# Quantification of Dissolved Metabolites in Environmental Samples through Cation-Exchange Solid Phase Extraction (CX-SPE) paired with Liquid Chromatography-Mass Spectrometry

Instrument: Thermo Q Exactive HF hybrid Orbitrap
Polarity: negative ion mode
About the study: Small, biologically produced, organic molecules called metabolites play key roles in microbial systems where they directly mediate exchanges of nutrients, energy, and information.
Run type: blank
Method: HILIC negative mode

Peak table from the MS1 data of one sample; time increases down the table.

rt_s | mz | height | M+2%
1214 | 190.073 | 2.1e5 | -
1214 | 114.019 | 2.0e5 | -
1214 | 216.089 | 1.9e5 | -
1214 | 210.078 | 1.3e5 | -
1214 | 191.094 | 1.2e5 | -
1214 | 158.072 | 7.1e4 | -
1214 | 170.996 | 5.3e4 | -
1214 | 172.070 | 5.1e4 | -
1214 | 160.070 | 4.5e4 | -
1214 | 139.062 | 4.2e4 | -
1214 | 360.889 | 4.1e4 | -
1214 | 99.008 | 4.0e4 | -
1214 | 117.091 | 3.8e4 | -
1214 | 111.008 | 3.5e4 | -
1215 | 94.004 | 1.3e5 | -
1215 | 161.083 | 1.1e5 | -
1215 | 217.073 | 7.1e4 | -
1215 | 165.041 | 6.8e4 | -
1215 | 148.062 | 5.5e4 | -
1215 | 164.057 | 4.5e4 | -
1215 | 253.084 | 4.1e4 | -
1215 | 187.073 | 3.9e4 | -
1215 | 181.051 | 3.6e4 | -
1215 | 217.084 | 3.6e4 | -
1215 | 259.095 | 3.4e4 | -
1216 | 116.927 | 2.0e5 | -
1216 | 222.915 | 5.6e4 | -
1216 | 113.023 | 4.7e4 | -
1216 | 210.932 | 3.6e4 | -
1217 | 436.835 | 7.5e4 | -
1217 | 212.132 | 6.2e4 | -
1217 | 61.004 | 5.3e4 | -
1217 | 143.045 | 3.9e4 | -
1218 | 377.983 | 4.5e4 | -
1219 | 101.035 | 9.4e4 | -
1219 | 215.057 | 4.2e4 | -
1219 | 159.011 | 3.7e4 | -
1220 | 87.008 | 1.1e5 | -
1220 | 119.946 | 3.4e4 | -
1222 | 426.861 | 3.5e4 | -
1222 | 227.128 | 3.3e4 | -
1223 | 61.002 | 2.5e5 | -
1223 | 242.105 | 5.9e4 | -
1224 | 114.935 | 7.5e4 | -
1224 | 141.000 | 1.3e5 | -
1224 | 188.057 | 1.1e5 | -
1224 | 158.035 | 8.7e4 | -
1224 | 211.074 | 8.7e4 | -
1224 | 255.100 | 7.2e4 | -
1224 | 256.086 | 5.1e4 | -
1224 | 149.071 | 3.6e4 | -
1225 | 151.062 | 9.8e4 | -
1225 | 117.020 | 9.7e4 | -
1225 | 162.078 | 8.5e4 | -
1225 | 146.054 | 7.8e4 | -
1225 | 61.036 | 5.9e4 | -
1225 | 194.057 | 4.3e4 | -
1225 | 124.001 | 3.6e4 | -
1225 | 188.082 | 3.6e4 | -
1225 | 124.059 | 3.4e4 | -
1226 | 228.070 | 6.8e4 | -
1226 | 226.073 | 6.0e4 | -
1226 | 234.100 | 5.2e4 | -
1226 | 186.067 | 4.3e4 | -
1226 | 298.914 | 3.9e4 | -
1226 | 328.880 | 3.9e4 | -
1226 | 235.084 | 3.4e4 | -
1227 | 158.046 | 1.1e5 | -
1227 | 142.040 | 9.4e4 | -
1227 | 96.044 | 4.7e4 | -
1227 | 267.100 | 3.9e4 | -
1228 | 118.004 | 4.1e4 | -
1232 | 114.935 | 7.6e4 | -
1232 | 61.004 | 5.6e4 | -
1233 | 146.965 | 7.0e4 | -
1233 | 394.852 | 3.5e4 | -
1233 | 240.881 | 3.5e4 | -
1236 | 61.027 | 6.0e4 | -
1236 | 61.007 | 3.8e4 | -
1237 | 169.051 | 8.6e4 | -
1237 | 162.030 | 8.1e4 | -
1237 | 227.105 | 5.8e4 | -
1237 | 253.085 | 5.1e4 | -
1237 | 192.089 | 4.4e4 | -
1237 | 149.071 | 4.3e4 | -
1237 | 231.100 | 4.1e4 | -
1237 | 271.095 | 3.9e4 | -
1237 | 197.083 | 3.7e4 | -
1237 | 186.067 | 3.5e4 | -
1237 | 234.932 | 3.3e4 | -
1238 | 122.054 | 4.4e4 | -
1238 | 118.008 | 4.0e4 | -
1238 | 153.041 | 3.4e4 | -
1238 | 204.078 | 3.4e4 | -
1238 | 154.025 | 3.4e4 | -
1239 | 166.957 | 2.2e5 | -
1239 | 92.049 | 1.7e5 | -
1240 | 153.030 | 6.6e4 | -
1240 | 136.014 | 5.7e4 | -
1240 | 201.089 | 5.2e4 | -
